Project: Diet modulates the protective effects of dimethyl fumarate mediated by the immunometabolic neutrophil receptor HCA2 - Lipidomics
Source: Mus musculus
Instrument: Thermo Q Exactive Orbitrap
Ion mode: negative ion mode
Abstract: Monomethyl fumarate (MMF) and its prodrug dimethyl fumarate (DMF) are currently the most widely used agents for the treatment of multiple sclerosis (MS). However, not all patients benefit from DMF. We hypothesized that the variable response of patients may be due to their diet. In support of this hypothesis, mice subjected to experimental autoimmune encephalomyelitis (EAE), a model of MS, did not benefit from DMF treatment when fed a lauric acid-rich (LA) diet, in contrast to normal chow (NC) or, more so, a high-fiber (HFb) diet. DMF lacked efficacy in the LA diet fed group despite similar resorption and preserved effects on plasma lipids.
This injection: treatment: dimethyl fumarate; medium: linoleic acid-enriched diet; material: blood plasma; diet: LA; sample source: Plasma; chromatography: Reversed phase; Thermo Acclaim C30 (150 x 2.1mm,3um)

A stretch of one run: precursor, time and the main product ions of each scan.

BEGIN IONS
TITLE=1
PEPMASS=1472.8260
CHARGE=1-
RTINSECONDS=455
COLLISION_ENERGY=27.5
196.8242 32
280.9550 37
306.0836 100
386.8237 40
406.8548 33
457.9975 33
910.6689 35
981.7713 46
1176.2712 37
1472.8191 87
END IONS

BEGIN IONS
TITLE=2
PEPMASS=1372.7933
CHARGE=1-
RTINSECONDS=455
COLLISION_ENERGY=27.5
126.8462 49
129.1639 45
306.0842 100
325.9390 44
530.9638 53
567.1948 46
END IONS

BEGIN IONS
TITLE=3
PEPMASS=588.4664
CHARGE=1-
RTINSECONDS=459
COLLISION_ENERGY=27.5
56.0047 1
91.9742 3
100.0738 1
147.1192 1
588.4668 100
END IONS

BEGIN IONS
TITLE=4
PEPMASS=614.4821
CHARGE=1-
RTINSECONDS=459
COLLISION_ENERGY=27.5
91.9735 21
91.9786 13
111.1285 7
183.8359 7
255.2438 8
417.2625 8
536.6242 8
614.4836 100
END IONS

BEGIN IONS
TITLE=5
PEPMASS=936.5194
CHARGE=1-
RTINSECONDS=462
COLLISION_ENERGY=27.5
91.9763 52
108.1229 7
112.9871 100
380.8945 7
450.4370 8
623.3191 9
627.2537 10
END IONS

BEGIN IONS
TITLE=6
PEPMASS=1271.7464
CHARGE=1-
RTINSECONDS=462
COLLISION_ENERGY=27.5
88.1176 17
91.9750 100
93.8566 20
113.0260 32
222.8675 16
247.8910 17
919.4439 22
END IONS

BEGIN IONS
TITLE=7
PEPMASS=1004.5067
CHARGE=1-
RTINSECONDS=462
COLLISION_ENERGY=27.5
91.9738 44
112.9872 100
165.2167 14
175.9746 15
180.1509 13
END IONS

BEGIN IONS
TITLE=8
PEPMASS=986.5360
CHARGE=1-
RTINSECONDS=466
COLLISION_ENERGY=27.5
81.0980 4
91.9735 15
98.0981 5
112.9871 100
404.2927 6
824.8972 6
END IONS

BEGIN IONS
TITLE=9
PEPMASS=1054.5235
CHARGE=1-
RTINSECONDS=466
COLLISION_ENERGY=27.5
91.9760 29
112.9872 100
120.8833 6
180.9743 9
307.7542 7
513.7676 7
END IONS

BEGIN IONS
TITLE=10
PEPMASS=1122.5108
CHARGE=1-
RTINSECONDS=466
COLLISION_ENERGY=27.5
91.9726 32
91.9787 29
112.9871 100
239.8215 13
329.3776 14
348.8329 12
434.7555 13
456.2124 13
648.8998 13
667.3940 14
END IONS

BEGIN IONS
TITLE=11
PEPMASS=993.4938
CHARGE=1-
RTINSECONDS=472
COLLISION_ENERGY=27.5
91.9750 37
152.9969 10
223.0009 5
241.0134 24
255.2334 39
303.2324 42
391.2256 15
553.2802 18
601.2842 6
857.5198 100
END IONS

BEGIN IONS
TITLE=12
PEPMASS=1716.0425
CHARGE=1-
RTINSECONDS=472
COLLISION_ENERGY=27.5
241.0127 18
255.2336 26
289.4865 7
303.2326 32
345.4836 7
372.5593 7
391.2255 8
553.2816 12
857.5173 100
1039.6964 9
END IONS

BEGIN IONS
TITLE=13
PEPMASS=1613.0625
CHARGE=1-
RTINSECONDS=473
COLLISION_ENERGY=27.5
241.0122 14
255.2336 29
260.0835 11
303.2338 23
306.7272 13
359.0712 12
391.2299 16
630.3001 16
857.5158 100
1025.0909 16
END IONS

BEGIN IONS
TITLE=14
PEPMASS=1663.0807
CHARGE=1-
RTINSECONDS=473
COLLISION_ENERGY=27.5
303.2333 46
393.8134 29
414.8072 29
416.0577 31
509.2459 32
857.5176 100
858.5269 97
1037.2776 36
1255.1830 36
1449.5850 40
END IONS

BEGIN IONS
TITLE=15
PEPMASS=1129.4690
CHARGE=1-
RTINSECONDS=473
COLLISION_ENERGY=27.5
91.9736 67
303.2326 20
330.9826 28
342.6806 19
391.2215 21
606.1857 21
857.5201 100
END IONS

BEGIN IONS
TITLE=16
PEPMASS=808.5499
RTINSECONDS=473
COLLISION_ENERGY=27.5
91.9731 48
91.9791 44
241.0121 32
253.2173 51
255.2329 28
283.2425 39
308.7629 26
327.2336 100
405.4240 23
438.3039 36
END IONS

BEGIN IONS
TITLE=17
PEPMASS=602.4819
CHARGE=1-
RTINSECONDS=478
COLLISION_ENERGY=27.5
66.9453 5
79.9548 2
91.9716 6
91.9780 14
105.0456 2
148.1015 3
156.1423 2
292.2220 3
475.4111 3
602.4832 100
END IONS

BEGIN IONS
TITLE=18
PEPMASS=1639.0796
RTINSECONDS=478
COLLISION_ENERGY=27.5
213.6316 13
241.0114 34
241.0914 14
255.2336 16
303.2336 45
345.0102 14
409.7327 17
655.0581 16
796.0773 17
857.5205 100
END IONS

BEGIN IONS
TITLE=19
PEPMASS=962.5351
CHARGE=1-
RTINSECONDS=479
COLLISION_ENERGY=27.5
85.9825 4
91.9743 23
112.9872 100
183.2262 4
279.2343 6
509.9579 6
672.0317 5
812.5438 6
897.8776 5
907.9509 6
END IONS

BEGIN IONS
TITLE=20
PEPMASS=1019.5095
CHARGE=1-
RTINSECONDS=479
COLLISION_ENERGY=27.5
91.9727 61
91.9789 31
152.9967 20
241.0128 39
281.2483 50
303.2338 38
417.2397 27
579.2950 22
733.5996 15
883.5300 100
END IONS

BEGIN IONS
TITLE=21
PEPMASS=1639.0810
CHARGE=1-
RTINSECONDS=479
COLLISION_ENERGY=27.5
223.0024 34
241.0112 50
255.2333 64
303.2358 71
391.2267 38
413.3622 38
855.2617 36
857.5269 95
858.5219 100
1216.9427 47
END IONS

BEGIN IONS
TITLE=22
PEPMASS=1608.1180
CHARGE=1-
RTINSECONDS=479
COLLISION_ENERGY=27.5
122.1891 6
279.2329 100
310.7565 8
329.5793 8
398.0210 9
650.1741 10
766.5435 17
835.3848 9
1048.2267 11
1178.8447 11
END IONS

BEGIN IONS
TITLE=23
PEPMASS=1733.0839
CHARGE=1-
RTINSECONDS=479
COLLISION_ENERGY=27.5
241.0121 27
281.2485 33
303.2324 26
324.3752 22
579.2909 28
762.7559 22
883.5339 100
884.5397 75
1241.1344 25
1572.7627 30
END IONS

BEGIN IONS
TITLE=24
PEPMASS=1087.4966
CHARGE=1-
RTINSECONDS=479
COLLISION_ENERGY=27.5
91.9759 24
241.0121 23
281.2493 24
303.2329 21
417.2410 25
883.5346 100
END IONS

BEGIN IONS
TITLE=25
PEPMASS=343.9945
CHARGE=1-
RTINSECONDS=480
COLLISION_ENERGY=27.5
60.0070 18
91.9753 100
256.0154 60
259.8079 20
295.0584 22
300.0052 69
343.9956 60
END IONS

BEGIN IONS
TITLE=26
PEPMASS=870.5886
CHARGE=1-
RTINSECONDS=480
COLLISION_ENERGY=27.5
72.9552 13
84.0043 13
89.0251 100
91.9754 76
130.1408 17
132.9588 16
146.0675 14
279.2336 26
281.8076 18
END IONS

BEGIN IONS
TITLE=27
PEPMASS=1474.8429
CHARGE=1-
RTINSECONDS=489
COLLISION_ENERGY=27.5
158.0472 19
306.0844 100
342.1837 15
668.7645 20
717.2358 16
772.7172 22
796.7176 18
915.2461 18
964.6806 20
1474.8268 81
END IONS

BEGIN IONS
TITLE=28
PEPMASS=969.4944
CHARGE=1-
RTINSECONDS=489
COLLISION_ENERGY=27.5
91.9714 35
91.9775 65
97.9547 21
112.9870 36
241.0130 25
255.2343 26
279.2329 28
351.0290 21
583.5153 20
833.5248 100
END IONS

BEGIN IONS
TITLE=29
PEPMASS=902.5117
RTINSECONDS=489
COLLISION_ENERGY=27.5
91.9731 46
219.9111 21
229.9928 20
241.0133 40
255.2332 49
279.2329 35
280.2382 23
305.2491 32
511.1861 24
834.5257 100
END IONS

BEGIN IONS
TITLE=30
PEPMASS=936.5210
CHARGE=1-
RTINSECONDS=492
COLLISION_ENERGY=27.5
91.9750 33
112.9871 100
156.9396 6
201.0425 6
265.2214 7
781.1834 8
END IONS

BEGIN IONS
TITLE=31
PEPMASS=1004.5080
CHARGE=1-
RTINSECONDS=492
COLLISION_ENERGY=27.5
86.9684 7
91.9766 37
104.9322 7
112.9872 100
234.8956 7
385.3604 7
620.9699 8
724.9822 10
END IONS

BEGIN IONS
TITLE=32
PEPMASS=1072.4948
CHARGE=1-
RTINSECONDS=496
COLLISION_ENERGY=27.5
87.9007 8
91.9760 38
112.9871 100
163.7976 9
180.9746 10
419.9501 8
438.8831 8
731.8801 9
821.5919 12
END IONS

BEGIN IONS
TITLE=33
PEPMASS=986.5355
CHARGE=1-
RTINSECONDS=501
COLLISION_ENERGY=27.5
70.8783 6
91.9732 27
91.9794 9
111.0030 5
112.9872 100
283.7928 6
364.6647 7
463.9881 6
733.0071 7
853.3198 8
END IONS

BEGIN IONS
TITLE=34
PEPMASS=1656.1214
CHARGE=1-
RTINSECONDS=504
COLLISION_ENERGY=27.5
229.1978 8
255.2333 76
256.2373 16
283.2432 42
284.2468 10
327.2332 100
328.2362 27
480.3097 21
790.5401 45
791.5434 35
END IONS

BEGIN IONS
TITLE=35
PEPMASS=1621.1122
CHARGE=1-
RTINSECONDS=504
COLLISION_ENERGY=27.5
112.9871 65
126.8157 5
132.9681 6
168.0437 9
214.2553 7
316.9095 8
331.1819 10
687.5443 100
779.4916 11
828.8096 11
END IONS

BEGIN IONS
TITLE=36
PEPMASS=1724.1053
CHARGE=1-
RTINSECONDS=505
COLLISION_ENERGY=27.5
146.6409 57
197.5564 54
204.0435 55
303.8860 75
625.9026 100
753.2209 76
1258.6101 93
END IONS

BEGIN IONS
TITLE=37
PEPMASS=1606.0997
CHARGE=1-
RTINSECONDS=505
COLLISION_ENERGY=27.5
211.9828 43
215.6516 38
236.7992 42
250.9346 50
255.2326 89
277.2167 76
305.2466 60
327.2335 100
1230.6492 67
1353.4077 69
END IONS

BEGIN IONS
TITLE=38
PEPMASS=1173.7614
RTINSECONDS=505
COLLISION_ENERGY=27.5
89.0348 10
91.9733 60
91.9796 21
116.9015 10
163.0564 10
206.1635 8
222.1024 9
257.1547 24
392.3940 9
1173.7631 100
END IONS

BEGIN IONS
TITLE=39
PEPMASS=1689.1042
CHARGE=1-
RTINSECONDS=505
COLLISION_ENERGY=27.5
139.0617 42
173.8102 49
182.1313 52
190.4931 65
275.0093 64
471.5588 75
596.8501 96
625.3826 86
687.5444 100
END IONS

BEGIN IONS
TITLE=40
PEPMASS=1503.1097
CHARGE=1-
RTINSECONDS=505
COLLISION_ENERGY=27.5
113.7780 10
122.1387 11
125.9469 10
153.0309 11
160.8502 11
168.0448 15
320.2056 12
475.0041 11
687.5449 100
772.0103 12
END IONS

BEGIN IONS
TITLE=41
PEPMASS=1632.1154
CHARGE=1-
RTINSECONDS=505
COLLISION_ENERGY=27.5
115.9993 37
118.6365 37
169.2408 45
178.5274 58
277.2158 76
278.5776 56
407.0628 65
478.1930 72
846.8542 75
1583.3441 100
END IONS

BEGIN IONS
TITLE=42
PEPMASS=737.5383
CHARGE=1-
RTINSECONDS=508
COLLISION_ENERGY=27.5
91.9720 15
91.9778 24
168.0440 36
219.2487 10
290.8867 10
293.3162 9
297.2348 9
437.3081 11
687.5437 100
END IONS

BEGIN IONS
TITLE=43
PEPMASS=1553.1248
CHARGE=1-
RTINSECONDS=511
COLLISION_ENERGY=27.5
168.0440 8
255.2332 4
327.2330 5
687.5454 100
790.5372 4
END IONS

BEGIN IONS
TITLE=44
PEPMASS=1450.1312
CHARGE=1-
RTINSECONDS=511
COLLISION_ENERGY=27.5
168.0438 11
687.5452 100
END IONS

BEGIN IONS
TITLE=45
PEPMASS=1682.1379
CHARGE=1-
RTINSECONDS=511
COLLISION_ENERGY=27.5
255.2342 29
281.2489 47
283.2447 33
284.2475 16
303.2332 14
327.2331 100
328.2367 21
790.5365 15
791.5425 14
817.5641 19
END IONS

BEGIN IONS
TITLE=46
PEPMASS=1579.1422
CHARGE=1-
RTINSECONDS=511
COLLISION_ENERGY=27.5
168.0441 16
187.4555 3
281.2492 6
327.2341 6
393.3328 3
452.0609 3
593.5601 3
687.5458 100
688.5499 78
1092.5227 4
END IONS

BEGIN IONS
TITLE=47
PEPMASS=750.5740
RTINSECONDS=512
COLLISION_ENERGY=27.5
168.0440 6
227.2024 84
255.2334 100
452.2783 4
690.5109 10
END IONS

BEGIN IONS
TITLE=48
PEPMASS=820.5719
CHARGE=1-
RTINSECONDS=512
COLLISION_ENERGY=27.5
59.0138 22
91.9751 34
255.2330 40
271.2289 84
281.2483 50
297.2437 100
350.2378 22
364.2533 9
480.3109 21
552.2783 9
END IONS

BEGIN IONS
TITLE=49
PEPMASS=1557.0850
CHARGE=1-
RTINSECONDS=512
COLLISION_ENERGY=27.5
227.2024 45
255.2326 100
256.2374 31
327.2344 47
687.5437 50
688.5461 29
689.5501 32
690.5220 27
791.5448 24
1235.4254 20
END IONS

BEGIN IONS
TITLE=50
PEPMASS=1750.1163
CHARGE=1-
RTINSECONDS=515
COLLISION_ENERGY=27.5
130.2222 47
157.8888 47
181.4317 60
216.8141 71
221.4839 72
241.3989 63
274.9378 73
396.7486 76
413.1690 70
923.0542 100
END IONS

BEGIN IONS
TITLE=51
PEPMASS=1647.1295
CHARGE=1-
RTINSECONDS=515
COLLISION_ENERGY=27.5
260.8025 57
266.2500 47
361.4102 51
428.0397 62
687.5497 100
784.3840 77
893.4771 70
1064.4430 70
1325.5400 74
1370.6486 85
END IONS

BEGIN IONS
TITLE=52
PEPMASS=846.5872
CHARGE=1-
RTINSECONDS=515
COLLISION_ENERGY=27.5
59.0137 20
91.9735 33
122.0664 10
231.8692 10
236.1709 13
279.2324 100
293.8142 11
297.2440 29
299.2582 32
319.3880 11
END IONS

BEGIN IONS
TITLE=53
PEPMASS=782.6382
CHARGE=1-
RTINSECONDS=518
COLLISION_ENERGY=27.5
78.9594 14
168.0440 50
722.6172 100
END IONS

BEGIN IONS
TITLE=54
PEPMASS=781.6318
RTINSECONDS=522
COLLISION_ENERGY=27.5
74.8818 5
78.9594 12
91.9732 37
168.0439 46
172.0970 5
533.8654 6
721.6119 100
END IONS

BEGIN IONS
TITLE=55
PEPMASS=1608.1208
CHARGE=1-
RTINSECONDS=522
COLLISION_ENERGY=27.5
207.8676 25
253.2174 100
255.2330 39
281.2502 94
303.2346 55
315.1500 41
327.2334 58
423.3840 34
502.7466 35
870.4780 41
END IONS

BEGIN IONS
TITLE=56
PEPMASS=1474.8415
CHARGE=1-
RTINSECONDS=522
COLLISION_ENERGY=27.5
164.9031 37
167.8519 40
306.0839 100
906.0010 53
1037.8854 52
END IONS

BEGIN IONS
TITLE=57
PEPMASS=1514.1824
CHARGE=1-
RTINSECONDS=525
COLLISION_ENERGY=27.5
122.0196 29
136.2356 34
171.9458 35
354.8315 35
463.3180 34
722.6164 100
779.7489 36
871.9930 40
END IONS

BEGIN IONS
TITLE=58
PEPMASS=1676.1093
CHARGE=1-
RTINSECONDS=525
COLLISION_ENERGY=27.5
125.9965 17
140.8358 19
147.1913 24
159.5786 25
212.5930 24
228.1120 23
303.2334 100
730.9957 38
END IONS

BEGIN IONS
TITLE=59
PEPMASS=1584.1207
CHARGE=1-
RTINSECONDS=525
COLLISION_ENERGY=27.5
253.2180 73
255.2330 48
281.2487 100
282.2523 22
303.2330 99
304.2364 37
742.5436 32
743.5445 12
766.5485 27
767.5471 15
END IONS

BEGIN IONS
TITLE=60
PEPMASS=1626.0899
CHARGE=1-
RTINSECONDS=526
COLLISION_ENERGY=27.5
112.9869 100
160.5829 34
178.6555 28
195.0047 34
222.2249 32
303.2326 47
326.0058 40
450.6722 41
794.0989 62
1394.5236 55
END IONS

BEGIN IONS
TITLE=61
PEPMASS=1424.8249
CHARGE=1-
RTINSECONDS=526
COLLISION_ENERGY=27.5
151.0341 28
156.0887 30
158.0464 34
302.1344 34
306.0838 62
1424.8296 100
END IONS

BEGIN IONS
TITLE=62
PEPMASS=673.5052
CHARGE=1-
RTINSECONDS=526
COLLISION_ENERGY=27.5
50.9706 32
91.9736 100
91.9788 33
271.7431 33
372.9946 33
411.4633 35
479.9233 36
END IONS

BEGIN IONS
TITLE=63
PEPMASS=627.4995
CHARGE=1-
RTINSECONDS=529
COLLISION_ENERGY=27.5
91.9723 7
91.9788 6
184.1534 2
239.2590 2
359.8547 2
627.5002 100
END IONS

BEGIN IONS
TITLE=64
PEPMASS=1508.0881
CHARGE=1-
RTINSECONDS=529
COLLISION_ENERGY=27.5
107.9807 52
133.4007 44
214.2336 51
253.2181 100
716.5303 80
766.8737 56
1075.2290 55
END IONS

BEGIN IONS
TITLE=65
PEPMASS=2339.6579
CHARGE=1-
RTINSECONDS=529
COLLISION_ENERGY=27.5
253.2179 44
255.2329 57
281.2486 12
303.2331 100
480.3126 10
716.5284 18
766.5404 51
767.5489 13
1334.8501 10
1449.5408 9
END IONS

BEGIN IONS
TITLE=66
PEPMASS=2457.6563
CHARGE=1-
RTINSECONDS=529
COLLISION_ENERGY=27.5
255.2320 35
303.2333 100
321.7331 27
496.1163 31
547.4623 32
667.6259 31
766.5359 34
1002.9147 37
1085.5328 35
1524.1681 37
END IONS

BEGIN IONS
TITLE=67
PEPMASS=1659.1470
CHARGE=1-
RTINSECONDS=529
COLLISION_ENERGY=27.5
125.6566 13
169.6809 16
201.2059 16
281.2488 31
303.2329 100
381.8954 21
442.2258 20
645.5024 23
919.1145 27
1101.8187 24
END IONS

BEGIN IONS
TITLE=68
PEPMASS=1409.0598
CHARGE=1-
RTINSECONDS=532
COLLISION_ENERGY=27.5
119.8626 14
189.2234 11
255.2330 43
303.2337 61
574.2414 14
627.4980 100
677.7657 14
766.5374 18
1137.3896 14
END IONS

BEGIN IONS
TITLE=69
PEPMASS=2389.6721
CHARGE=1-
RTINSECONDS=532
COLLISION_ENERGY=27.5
255.2335 42
259.2441 7
303.2333 100
304.2364 9
480.3068 10
766.5402 49
767.5421 8
END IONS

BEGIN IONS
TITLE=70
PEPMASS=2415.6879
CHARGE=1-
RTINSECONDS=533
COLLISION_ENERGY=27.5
255.2333 28
259.2434 5
281.2494 17
303.2335 100
304.2371 10
480.3101 6
506.3248 4
766.5403 33
767.5450 8
792.5564 18
END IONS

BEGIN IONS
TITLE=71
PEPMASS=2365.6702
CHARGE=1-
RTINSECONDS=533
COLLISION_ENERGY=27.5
253.2182 27
255.2341 46
259.2426 13
281.2486 51
303.2332 100
766.5449 48
801.4620 11
888.4936 13
1240.3024 12
1256.3738 12
END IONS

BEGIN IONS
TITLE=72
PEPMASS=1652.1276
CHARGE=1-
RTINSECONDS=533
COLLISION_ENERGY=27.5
115.3650 35
125.0720 33
133.7694 42
145.5879 42
224.5389 56
256.4657 58
303.2317 72
467.4478 72
892.8024 78
972.0248 100
END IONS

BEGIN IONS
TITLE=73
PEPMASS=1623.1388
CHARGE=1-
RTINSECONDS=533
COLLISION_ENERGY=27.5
167.8173 20
181.1274 19
203.2219 22
232.1846 21
248.8926 24
252.8883 21
255.2335 40
303.2330 100
304.2379 23
948.5729 31
END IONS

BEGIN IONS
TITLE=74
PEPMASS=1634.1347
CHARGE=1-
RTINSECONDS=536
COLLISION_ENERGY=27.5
255.2335 18
259.2426 6
281.2489 23
303.2332 100
480.3104 6
506.3261 4
766.5394 16
792.5558 18
END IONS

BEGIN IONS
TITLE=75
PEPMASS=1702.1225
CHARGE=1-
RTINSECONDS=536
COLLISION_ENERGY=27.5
213.6681 36
249.6414 42
263.5070 38
276.7508 53
303.2319 100
316.4286 43
452.0518 48
511.4763 61
532.5186 57
625.6064 59
END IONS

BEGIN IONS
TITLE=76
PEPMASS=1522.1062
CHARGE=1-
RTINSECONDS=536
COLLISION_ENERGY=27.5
129.7056 4
152.9971 9
213.3681 5
241.2182 33
288.2924 100
364.1122 6
740.5473 43
771.1982 5
900.4656 5
END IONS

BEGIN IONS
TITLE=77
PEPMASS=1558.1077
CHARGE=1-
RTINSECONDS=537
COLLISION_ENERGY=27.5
121.3724 10
253.2183 71
254.2178 19
255.2335 80
303.2335 100
304.2361 28
315.4730 18
483.7370 19
717.5215 23
END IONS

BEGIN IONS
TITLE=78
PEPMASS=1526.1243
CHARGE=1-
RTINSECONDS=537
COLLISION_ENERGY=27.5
139.5435 16
255.2340 47
264.2862 19
276.4707 18
303.2320 100
304.2356 24
1518.7701 21
END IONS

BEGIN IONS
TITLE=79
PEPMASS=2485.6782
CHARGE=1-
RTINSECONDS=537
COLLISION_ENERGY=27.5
270.7592 61
303.2347 100
317.5344 76
418.3456 63
452.3093 62
472.6141 84
826.4703 69
912.8961 80
1083.9517 75
2098.6211 100
END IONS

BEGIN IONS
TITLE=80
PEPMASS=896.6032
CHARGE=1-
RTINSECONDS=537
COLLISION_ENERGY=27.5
89.0251 100
91.9738 20
112.9871 39
281.2473 9
303.2324 11
649.6399 7
748.3221 6
END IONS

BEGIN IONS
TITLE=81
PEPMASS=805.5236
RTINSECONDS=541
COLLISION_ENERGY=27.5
168.0439 5
255.2333 28
256.2368 34
257.2396 18
258.2426 4
279.2331 76
280.2366 100
281.2395 62
282.2420 17
745.5485 11
END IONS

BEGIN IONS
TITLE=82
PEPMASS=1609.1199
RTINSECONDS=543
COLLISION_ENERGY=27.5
134.9032 28
179.6387 30
208.6303 31
255.2343 74
279.2321 76
303.2340 100
338.8268 36
350.1518 38
392.8262 42
790.5908 63
END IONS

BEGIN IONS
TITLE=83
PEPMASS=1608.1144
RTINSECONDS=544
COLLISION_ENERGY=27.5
255.2330 55
279.2330 53
303.2325 61
343.0236 45
661.2949 51
789.5891 95
790.5869 100
1092.8442 57
1395.8657 49
1546.5476 54
END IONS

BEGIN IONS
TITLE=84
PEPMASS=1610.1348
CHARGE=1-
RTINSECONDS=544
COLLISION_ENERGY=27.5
224.0696 4
255.2333 29
259.2433 5
279.2332 100
281.2489 40
303.2331 89
480.3095 5
506.3247 10
742.5416 33
792.5555 24
END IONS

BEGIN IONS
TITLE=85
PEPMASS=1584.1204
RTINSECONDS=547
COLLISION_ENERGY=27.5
255.2332 66
259.2437 6
279.2331 100
303.2332 80
383.4653 4
462.2982 5
480.3106 15
742.5411 32
766.5400 38
1526.9374 5
END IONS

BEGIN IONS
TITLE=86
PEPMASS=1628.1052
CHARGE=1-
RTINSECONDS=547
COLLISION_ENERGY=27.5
112.9871 100
255.2329 12
279.2328 48
420.5162 11
525.5952 12
682.8808 11
742.5417 17
862.8376 13
1059.0815 13
1279.2930 13
END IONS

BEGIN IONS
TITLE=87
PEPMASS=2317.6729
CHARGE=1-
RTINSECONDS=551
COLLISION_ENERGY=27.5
255.2334 30
279.2332 100
280.2371 8
480.3101 6
742.5414 50
743.5447 8
END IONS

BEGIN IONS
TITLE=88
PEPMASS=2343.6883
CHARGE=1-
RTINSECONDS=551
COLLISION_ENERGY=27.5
255.2329 20
279.2330 100
280.2360 8
281.2484 13
480.3099 4
742.5404 29
743.5426 7
768.5569 16
END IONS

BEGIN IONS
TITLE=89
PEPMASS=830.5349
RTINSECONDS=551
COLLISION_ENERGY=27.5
91.9760 4
168.0444 4
279.2332 99
280.2365 100
281.2444 50
282.2522 40
283.2558 14
327.2335 9
508.3302 4
770.5655 10
END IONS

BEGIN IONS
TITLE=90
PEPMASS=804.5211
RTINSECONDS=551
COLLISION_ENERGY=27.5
168.0440 6
224.0700 4
255.2331 35
256.2366 32
257.2390 9
279.2329 100
280.2363 100
281.2392 40
327.2337 5
744.5439 11
END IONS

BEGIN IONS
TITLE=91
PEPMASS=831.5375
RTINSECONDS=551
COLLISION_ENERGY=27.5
91.9767 8
279.2329 74
280.2364 100
281.2412 62
282.2515 36
283.2570 22
284.2523 8
327.2331 11
328.2368 9
771.5660 8
END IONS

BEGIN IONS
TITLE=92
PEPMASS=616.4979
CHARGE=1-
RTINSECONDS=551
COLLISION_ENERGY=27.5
53.0029 2
91.9764 11
135.8522 3
312.0393 3
371.1096 3
477.9495 3
496.7376 3
583.0079 3
616.4982 100
END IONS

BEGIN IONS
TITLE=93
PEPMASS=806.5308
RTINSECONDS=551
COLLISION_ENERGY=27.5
91.9750 12
255.2331 50
257.2403 12
279.2328 17
280.2364 36
281.2386 29
282.2432 11
283.2431 22
303.2328 100
327.2329 28
END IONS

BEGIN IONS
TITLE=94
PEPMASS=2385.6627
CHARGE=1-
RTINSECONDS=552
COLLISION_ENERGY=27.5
198.5664 36
223.4056 38
272.1485 36
279.2321 100
318.0858 36
378.8726 37
742.5496 60
863.0558 48
1298.7167 51
2233.2495 54
END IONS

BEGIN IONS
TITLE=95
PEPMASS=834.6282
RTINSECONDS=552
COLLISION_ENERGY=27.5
91.9766 83
283.2430 30
327.2339 52
350.2373 100
464.3154 16
476.3012 13
518.2195 12
538.8016 12
760.5459 13
834.6288 83
END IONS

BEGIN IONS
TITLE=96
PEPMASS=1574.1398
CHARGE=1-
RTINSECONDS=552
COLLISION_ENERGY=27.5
117.1586 14
174.2997 17
229.3882 22
255.2340 40
264.5125 23
279.2326 100
370.0800 29
1531.1464 41
END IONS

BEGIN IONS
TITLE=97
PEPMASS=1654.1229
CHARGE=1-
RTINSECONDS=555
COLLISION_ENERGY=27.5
189.8361 24
202.8519 22
279.2334 100
360.0466 27
366.3332 31
591.9993 30
684.8748 36
732.8954 33
993.9366 40
1301.0757 36
END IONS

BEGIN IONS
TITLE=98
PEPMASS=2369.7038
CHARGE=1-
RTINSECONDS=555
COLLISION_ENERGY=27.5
255.2334 14
279.2333 100
280.2367 8
281.2487 27
506.3280 5
651.0432 3
742.5391 13
768.5562 24
769.5605 7
1926.7791 4
END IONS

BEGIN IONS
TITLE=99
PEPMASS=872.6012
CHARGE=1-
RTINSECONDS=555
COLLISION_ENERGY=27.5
89.0251 100
91.9719 29
91.9784 39
112.9871 26
149.9675 6
162.1771 7
216.0089 5
279.2332 16
597.2634 6
646.1450 6
END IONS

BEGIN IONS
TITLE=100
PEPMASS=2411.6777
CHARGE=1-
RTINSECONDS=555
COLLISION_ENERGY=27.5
197.2842 35
228.7010 31
279.2334 100
474.9467 43
628.8690 44
2284.2498 75
END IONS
